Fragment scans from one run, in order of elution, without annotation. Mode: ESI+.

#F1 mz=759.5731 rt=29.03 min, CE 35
# Main peaks, > 25 %
281.8541 380.4109 418.2725 496.4184 497.5923 503.4104 519.9259 576.7415 585.2120 594.1246 596.8141 608.3633 693.4045 715.4868 729.8587 741.0703 741.6896
# Other peaks, ≤ 25 %
436.3290 500.1982 502.0280 607.2260 697.9760

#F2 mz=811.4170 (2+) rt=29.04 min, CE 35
# Main peaks, > 25 %
680.3824 736.9476
# Other peaks, ≤ 25 %
308.2705 666.2874 666.9306 681.4845 722.8012 723.4453 728.1312 737.8931 788.5214 793.6176 802.1911 995.4255 1065.4431 1066.4705 1067.5195 1164.5552 1165.5228 1166.4790 1221.5256 1222.5889

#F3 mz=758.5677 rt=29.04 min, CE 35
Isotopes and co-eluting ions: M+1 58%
# Main peaks, > 25 %
281.1248 496.3984 502.4285 740.3776
# Other peaks, ≤ 25 %
325.2590 363.2038 399.2209 428.3196 475.3589 478.4941 525.9271 529.8243 546.5309 554.1817 564.2249 573.2546 585.3769 638.2319 649.9311 660.4531 714.4323 722.0449

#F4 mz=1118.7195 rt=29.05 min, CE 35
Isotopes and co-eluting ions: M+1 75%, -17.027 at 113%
# Main peaks, > 25 %
624.9729 896.7311 921.2438 938.3823 1032.7112
# Other peaks, ≤ 25 %
795.7141

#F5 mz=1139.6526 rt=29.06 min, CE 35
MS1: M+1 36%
# Main peaks, > 25 %
1081.5947 1121.5466
# Other peaks, ≤ 25 %
914.6433 1010.4718 1053.6128 1082.4812 1111.6110 1122.5447

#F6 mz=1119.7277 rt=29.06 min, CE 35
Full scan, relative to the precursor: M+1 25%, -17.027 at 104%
# Main peaks, > 25 %
534.1870 667.1365 742.3076 859.7444 1090.0776
# Other peaks, ≤ 25 %
610.2947 792.5503 1106.4818

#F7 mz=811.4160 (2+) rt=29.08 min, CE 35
# Main peaks, > 25 %
680.2404 736.7501 737.4978
# Other peaks, ≤ 25 %
666.0095 666.6586 681.0043 722.8602 723.5620 727.9728 788.5447 793.5428 794.4960 802.0776 994.4616 995.4659 1065.4277 1066.4792 1164.5028 1165.5349 1166.5460 1221.4634 1222.4722

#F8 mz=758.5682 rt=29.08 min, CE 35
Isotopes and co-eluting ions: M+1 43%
# Main peaks, > 25 %
478.4058 496.3254 502.4939 503.3241 547.9927 747.2425
# Other peaks, ≤ 25 %
280.9921 298.8305 382.3401 386.4321 396.9314 413.3183 434.5026 475.2772 489.9799 501.7377 573.3647 578.2317 617.6699 651.9604 721.9238 740.5672

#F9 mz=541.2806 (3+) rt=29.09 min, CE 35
# Main peaks, > 25 %
736.5417
# Other peaks, ≤ 25 %
456.4352 482.1149 491.3806 497.8148 509.6777 525.7027 582.5864 626.1435 680.0546

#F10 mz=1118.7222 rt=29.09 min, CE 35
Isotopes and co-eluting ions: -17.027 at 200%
# Main peaks, > 25 %
758.5080 908.7355 984.7456 1056.7112 1095.5220 1100.6058
# Other peaks, ≤ 25 %
440.4636 794.8745 877.6863

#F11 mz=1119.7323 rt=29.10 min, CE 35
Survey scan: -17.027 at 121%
# Main peaks, > 25 %
667.7942 682.3932 796.1626 900.0747 957.1917 1075.6335 1076.5947 1087.2205
# Other peaks, ≤ 25 %
485.2185 611.4311 838.3245

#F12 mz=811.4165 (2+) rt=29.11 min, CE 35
# Main peaks, > 25 %
680.3895 736.9193
# Other peaks, ≤ 25 %
666.1819 666.9797 722.9839 728.3199 737.9450 788.3486 789.0650 793.6031 794.5336 801.9153 802.5327 995.4838 1065.4073 1066.5363 1067.5300 1164.5054 1165.4907 1166.5515 1221.4865 1222.5623

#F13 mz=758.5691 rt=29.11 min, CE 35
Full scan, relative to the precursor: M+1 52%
# Main peaks, > 25 %
265.1275 281.1609 419.1415 478.4462 495.9518 502.2509 540.5698 573.4004 575.1895 651.6402 740.0848
# Other peaks, ≤ 25 %
261.1858 341.3562 428.3667 446.1926 479.4921 496.7115 520.4158 564.3907 627.5967 638.7437 713.7878

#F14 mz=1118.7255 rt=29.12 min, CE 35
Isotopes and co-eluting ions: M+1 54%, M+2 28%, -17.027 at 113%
# Main peaks, > 25 %
485.5114 728.1801 747.2470 955.6223 1028.2734
# Other peaks, ≤ 25 %
1103.4066

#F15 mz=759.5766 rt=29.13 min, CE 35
# Main peaks, > 25 %
265.0101 380.7252 496.2885 497.4131 502.8781 508.1718 674.1413 695.6581 710.0504 728.7081
# Other peaks, ≤ 25 %
453.3674 501.9081 503.7831 521.0766 565.2158 585.2943 596.6457 618.3845 632.6808 683.5581 741.3541 742.3398

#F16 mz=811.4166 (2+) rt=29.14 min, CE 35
# Main peaks, > 25 %
680.2456 736.9450
# Other peaks, ≤ 25 %
666.2572 666.9944 681.0663 723.0455 728.1187 737.9509 788.5438 793.2968 794.1068 802.4650 994.4671 995.4393 1065.3962 1066.4686 1164.4717 1165.5310 1166.4790 1221.7148 1222.6277 1223.6464

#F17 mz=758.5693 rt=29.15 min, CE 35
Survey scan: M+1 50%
# Main peaks, > 25 %
416.0462 478.3778 487.4104 496.3350 502.3663 575.4241 700.9338
# Other peaks, ≤ 25 %
298.8219 341.0552 415.2101 429.1538 453.3818 500.5233 503.1326 529.2326 530.2575 565.3838 645.3579 661.7947 684.9471 731.5692 740.4434

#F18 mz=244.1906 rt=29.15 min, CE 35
# Main peaks, > 25 %
226.1479

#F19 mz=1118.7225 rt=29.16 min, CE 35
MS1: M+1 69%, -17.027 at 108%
# Main peaks, > 25 %
794.4143 955.6603 1064.5369
# Other peaks, ≤ 25 %
442.2490 679.9764 956.3640 1058.0430

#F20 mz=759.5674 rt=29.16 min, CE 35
# Main peaks, > 25 %
282.0632 341.0872 344.1879 368.4255 479.2114 503.2830 553.4621 561.2713 578.2778 579.0601 583.3645 593.2920 597.3428 677.6961 679.6483 686.1893 708.0265 726.8974 730.1112 741.2949
# Other peaks, ≤ 25 %
327.0225 574.5297

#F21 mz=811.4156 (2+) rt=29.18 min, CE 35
# Main peaks, > 25 %
680.1993 736.9471
# Other peaks, ≤ 25 %
665.9653 666.5721 681.0082 722.7980 723.5278 728.1450 737.9539 788.3532 789.1012 793.6148 794.3824 801.9656 994.3403 995.4058 1066.4386 1164.5791 1165.5836 1166.4814 1222.5922 1359.4279

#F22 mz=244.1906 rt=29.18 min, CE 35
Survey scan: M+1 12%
# Main peaks, > 25 %
226.1790

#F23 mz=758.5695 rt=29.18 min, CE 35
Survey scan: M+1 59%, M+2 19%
# Main peaks, > 25 %
281.1998 496.3855 502.4582 582.4948 586.9935 589.3875 596.5155 624.4739 737.1901 740.2313
# Other peaks, ≤ 25 %
314.3148 356.2032 419.3251 561.3384 567.3024 575.8065 595.8929 597.2662 599.8245 681.0454 736.1868 740.9056

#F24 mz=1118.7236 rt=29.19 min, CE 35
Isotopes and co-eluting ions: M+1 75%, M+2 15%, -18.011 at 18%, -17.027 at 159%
# Main peaks, > 25 %
939.1978 956.4691 981.9603 989.4059 999.0725 1102.4458
# Other peaks, ≤ 25 %
502.3403 648.2057 890.2155 1058.5554 1072.6193 1100.2312

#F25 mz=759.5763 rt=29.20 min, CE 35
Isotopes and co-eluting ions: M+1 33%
# Main peaks, > 25 %
249.0730 255.1776 281.2313 384.8987 479.2589 496.4667 502.2186 503.2683 548.6064 597.4849 674.4440 741.5172
# Other peaks, ≤ 25 %
265.1724 297.1865 529.4504 587.2949 619.0602 643.2242 644.7217 701.3030 715.5241 731.7502

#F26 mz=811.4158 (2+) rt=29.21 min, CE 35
# Main peaks, > 25 %
680.4704 736.9333
# Other peaks, ≤ 25 %
666.3467 679.8450 681.3930 723.0244 727.9622 737.9650 788.5345 793.6710 794.3928 802.2705 995.4709 1065.6427 1066.4158 1067.5437 1164.4952 1165.4991 1166.4519 1221.5057 1222.5437 1223.5781

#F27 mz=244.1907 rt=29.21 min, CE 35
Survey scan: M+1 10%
# Main peaks, > 25 %
226.2044

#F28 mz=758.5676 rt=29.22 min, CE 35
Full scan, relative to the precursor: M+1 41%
# Main peaks, > 25 %
478.3411 496.3329 502.3291 740.2174
# Other peaks, ≤ 25 %
281.2831 341.1290 367.2883 419.4943 426.4247 485.4548 503.0638 548.3819 573.5615 575.2055 596.4092 597.4513 614.3786 642.3470 652.5390 709.3908 726.2251 741.3802

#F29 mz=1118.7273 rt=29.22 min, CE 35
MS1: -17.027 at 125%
# Main peaks, > 25 %
649.7859 810.3733 859.3488 956.5518 1074.6608 1086.6030
# Other peaks, ≤ 25 %
1031.5317

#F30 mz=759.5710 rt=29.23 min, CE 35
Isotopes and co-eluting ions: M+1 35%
# Main peaks, > 25 %
281.1450 315.0842 402.8209 421.4883 496.7860 497.4369 502.5386 503.5744 520.3253 521.6312 619.2231 620.2156 649.2547 655.1508 688.5969 693.3305 741.3594
# Other peaks, ≤ 25 %
251.2119 282.2703 372.7457 471.3445 477.9553

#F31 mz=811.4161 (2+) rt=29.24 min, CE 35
# Main peaks, > 25 %
680.5335 737.0631
# Other peaks, ≤ 25 %
456.3423 665.8139 666.4762 679.8066 681.3762 722.9431 727.9160 736.4212 738.0511 788.3427 789.1230 793.6976 995.5587 1065.4673 1066.4377 1164.5488 1165.5226 1166.5603 1221.5044 1222.6465

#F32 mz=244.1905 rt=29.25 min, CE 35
# Main peaks, > 25 %
226.1302

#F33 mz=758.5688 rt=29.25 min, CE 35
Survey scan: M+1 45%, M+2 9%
# Main peaks, > 25 %
496.2634 502.5610 593.3323 596.5160 677.1273 737.8627 741.0991
# Other peaks, ≤ 25 %
265.2132 267.0938 367.3257 419.3901 428.9437 478.4238 580.8511 592.1152 603.5102 611.2626 660.5506 692.2830 698.2629 726.3045 727.5455

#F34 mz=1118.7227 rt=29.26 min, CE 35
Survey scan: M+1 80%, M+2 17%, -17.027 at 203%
# Main peaks, > 25 %
759.4531 933.4139 938.4790 968.4729 998.4141 1100.9105

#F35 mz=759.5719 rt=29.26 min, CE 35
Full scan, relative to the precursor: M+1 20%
# Main peaks, > 25 %
332.9731 428.9719 502.1707 503.3671 520.6371 574.4077 579.4824 583.4252 630.3560 741.1335 745.5098
# Other peaks, ≤ 25 %
281.2928 282.1837 448.3206 497.3009 559.5343 608.1685 641.5738 662.0891 683.2912 723.1566 734.3950

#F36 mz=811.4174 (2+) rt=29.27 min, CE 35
# Main peaks, > 25 %
680.2791 736.9501
# Other peaks, ≤ 25 %
439.2029 666.2845 667.1318 680.9065 681.5245 722.9649 728.3346 788.5035 793.6121 794.3829 802.1154 994.4300 995.4632 1065.7153 1066.5635 1164.4839 1165.5227 1166.5522 1221.5950 1222.5811

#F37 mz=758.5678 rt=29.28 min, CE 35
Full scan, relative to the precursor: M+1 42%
# Main peaks, > 25 %
281.1851 478.4939 496.3278 502.1400 554.0217 575.4882 740.1476 743.3962
# Other peaks, ≤ 25 %
249.2264 267.1259 294.1098 341.1189 429.2775 430.2950 439.4612 500.5054 502.8870 529.2591 533.2376 722.1320 736.2426 737.0015

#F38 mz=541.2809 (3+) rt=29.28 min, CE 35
# Main peaks, > 25 %
736.5118
# Other peaks, ≤ 25 %
456.2087 474.7657 482.1376 491.3832 497.6511 509.6951 525.6731 582.5855 626.3073 680.0598 728.1826 737.3436 808.3012

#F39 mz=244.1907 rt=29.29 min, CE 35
# Main peaks, > 25 %
226.1741
# Other peaks, ≤ 25 %
180.1093 186.0224 188.1039 198.1363 202.0856 209.1394 216.1099 227.1474

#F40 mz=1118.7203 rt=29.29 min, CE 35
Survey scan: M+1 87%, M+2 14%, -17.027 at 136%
# Main peaks, > 25 %
873.7601 956.3638 960.8376 1019.7615 1040.1958
# Other peaks, ≤ 25 %
795.0632

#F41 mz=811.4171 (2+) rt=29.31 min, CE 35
# Main peaks, > 25 %
680.3738 736.8053 737.5241
# Other peaks, ≤ 25 %
308.2119 456.3252 666.2053 666.9362 681.3819 722.9091 728.0890 788.5890 793.6872 794.5201 994.4255 995.4243 1065.4453 1066.5074 1164.4563 1165.5450 1166.5553 1222.5649 1223.6316

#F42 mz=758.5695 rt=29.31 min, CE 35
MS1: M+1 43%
# Main peaks, > 25 %
269.1158 478.4422 496.3287 502.5466 596.4401 677.1785 714.7924
# Other peaks, ≤ 25 %
258.1854 281.1269 300.1084 341.3010 359.0859 391.4312 428.9102 471.2872 497.5969 500.2569 501.4427 573.6355 638.4405 716.4457 740.1241

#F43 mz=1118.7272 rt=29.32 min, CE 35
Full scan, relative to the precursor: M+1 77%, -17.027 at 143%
# Main peaks, > 25 %
312.3043 586.5609 664.3502 1096.9888
# Other peaks, ≤ 25 %
681.1334 1090.0200

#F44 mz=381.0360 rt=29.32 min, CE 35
# Main peaks, > 25 %
311.9946 312.9660

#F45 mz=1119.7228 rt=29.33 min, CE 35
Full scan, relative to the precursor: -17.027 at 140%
# Main peaks, > 25 %
360.8853 901.1566 919.5389 927.3696 952.3671

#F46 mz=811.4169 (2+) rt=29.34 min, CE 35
# Main peaks, > 25 %
680.4271 736.9825
# Other peaks, ≤ 25 %
308.2786 665.8076 666.4484 681.4343 722.5257 723.1259 728.0887 736.3256 737.8846 788.2917 789.0597 793.7372 802.0404 1065.4496 1066.4353 1164.5933 1165.5345 1166.4871 1221.5229 1222.5906

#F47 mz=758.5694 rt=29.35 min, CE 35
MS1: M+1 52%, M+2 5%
# Main peaks, > 25 %
281.2025 358.9489 428.9479 478.4976 494.6661 496.3860 502.4350 503.3913 558.9077 573.2885 585.3098 675.7068 710.8549
# Other peaks, ≤ 25 %
501.4478 575.6957 579.1523 610.3378 620.5640 629.0831 647.1664 713.2539 740.2653

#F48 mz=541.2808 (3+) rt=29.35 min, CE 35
# Main peaks, > 25 %
736.5961
# Other peaks, ≤ 25 %
456.2339 474.7137 482.1000 491.3241 497.8757 509.6602 525.5721 582.8909 626.3489 680.0410 1065.5372

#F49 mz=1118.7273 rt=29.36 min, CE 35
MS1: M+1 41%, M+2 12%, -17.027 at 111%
# Main peaks, > 25 %
649.2342 663.7556 682.1750 1100.3113
# Other peaks, ≤ 25 %
665.5499 1037.4473 1086.3188

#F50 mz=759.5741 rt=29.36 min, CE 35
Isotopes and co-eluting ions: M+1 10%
# Main peaks, > 25 %
265.1818 311.8548 369.3005 370.2658 390.7827 442.3030 497.2905 502.1856 503.4340 531.3785 569.5433 575.8412 576.5728 585.1988 598.6550 659.0131 697.7343 713.2485 716.0410 723.2639 735.9329 741.3655

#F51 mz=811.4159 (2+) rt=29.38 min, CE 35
# Main peaks, > 25 %
680.2766 736.8087 737.5380
# Other peaks, ≤ 25 %
456.1666 666.3661 681.0668 722.8147 723.5613 728.1050 788.5606 793.6577 794.4565 802.0380 994.2983 995.4776 1065.4645 1066.4648 1164.7659 1165.6353 1166.6382 1221.4872 1222.5802

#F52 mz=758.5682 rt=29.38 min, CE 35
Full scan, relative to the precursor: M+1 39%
# Main peaks, > 25 %
496.3830 502.4849 740.0258
# Other peaks, ≤ 25 %
264.9957 281.1434 397.8957 415.0748 428.8777 478.5786 534.4840 560.6324 573.7243 575.3720 586.2415 596.2761 624.0333 643.1601 685.9991 703.9594 727.9937 730.0297 734.0677

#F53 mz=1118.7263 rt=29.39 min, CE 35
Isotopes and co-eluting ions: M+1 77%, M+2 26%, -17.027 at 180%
# Main peaks, > 25 %
713.9440 862.3086 963.1863 1020.2588 1025.5562
# Other peaks, ≤ 25 %
739.2012

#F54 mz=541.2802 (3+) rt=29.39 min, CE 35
# Main peaks, > 25 %
736.5153
# Other peaks, ≤ 25 %
456.0861 482.1686 491.3456 497.9348 509.7313 525.7295 582.7079 626.2785 679.7006 680.4415 737.4669

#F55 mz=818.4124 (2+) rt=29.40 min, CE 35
# Main peaks, > 25 %
679.9658 736.5380 777.7905 786.6240 1164.5051
# Other peaks, ≤ 25 %
472.3225 665.8283 666.5005 687.7678 722.5469 744.2946 778.4698 801.0646 808.3382 994.3964 995.4844 1065.4924 1165.5249 1221.5081 1222.5334 1358.5051 1359.6857

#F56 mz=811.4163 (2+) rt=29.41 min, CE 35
# Main peaks, > 25 %
680.4760 736.9299
# Other peaks, ≤ 25 %
666.2178 667.0207 679.8054 681.4222 722.9573 728.2017 737.9437 788.3467 788.9704 793.7803 802.1087 995.4676 1065.4581 1066.4535 1164.4861 1165.5399 1166.6226 1221.4731 1222.5103 1223.6262

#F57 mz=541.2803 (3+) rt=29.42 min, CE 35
# Main peaks, > 25 %
736.5368
# Other peaks, ≤ 25 %
456.2360 474.7615 482.1353 491.3627 497.7895 498.4105 509.7106 525.5998 582.8392 626.4073 680.0498 737.4210

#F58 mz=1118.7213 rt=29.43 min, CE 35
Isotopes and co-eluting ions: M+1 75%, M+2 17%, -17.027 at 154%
# Main peaks, > 25 %
634.1264 667.3816 997.5542 1100.6107
# Other peaks, ≤ 25 %
1086.1166

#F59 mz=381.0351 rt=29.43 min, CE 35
# Main peaks, > 25 %
311.9893 312.9783

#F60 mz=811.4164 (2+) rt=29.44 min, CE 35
# Main peaks, > 25 %
680.2343 736.7986 737.4888
# Other peaks, ≤ 25 %
666.1533 666.9844 671.6740 680.9948 722.7350 723.5303 728.1340 788.3817 789.0856 793.2717 794.0613 995.4001 1065.5104 1066.5273 1164.3804 1165.4714 1166.6548 1221.6364 1222.5618

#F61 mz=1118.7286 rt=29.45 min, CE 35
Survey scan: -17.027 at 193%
# Main peaks, > 25 %
516.9401 608.6147 609.9994 629.5645 900.3871 956.3781 984.0378 1011.4382 1082.2775 1085.7463 1100.1591 1101.7380

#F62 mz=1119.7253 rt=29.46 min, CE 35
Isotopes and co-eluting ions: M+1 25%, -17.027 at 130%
# Main peaks, > 25 %
340.3523 683.2974 853.2709 1052.7145 1061.5388 1062.6957 1083.6157

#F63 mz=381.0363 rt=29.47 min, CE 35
# Main peaks, > 25 %
311.9767 312.9380

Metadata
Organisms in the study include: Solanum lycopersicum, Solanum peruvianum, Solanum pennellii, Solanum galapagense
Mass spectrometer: LTQ-FT (Thermo Fisher Scientific)
This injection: organism: Solanum peruvianum; cultivar: LA3858; tissue: fruit
Data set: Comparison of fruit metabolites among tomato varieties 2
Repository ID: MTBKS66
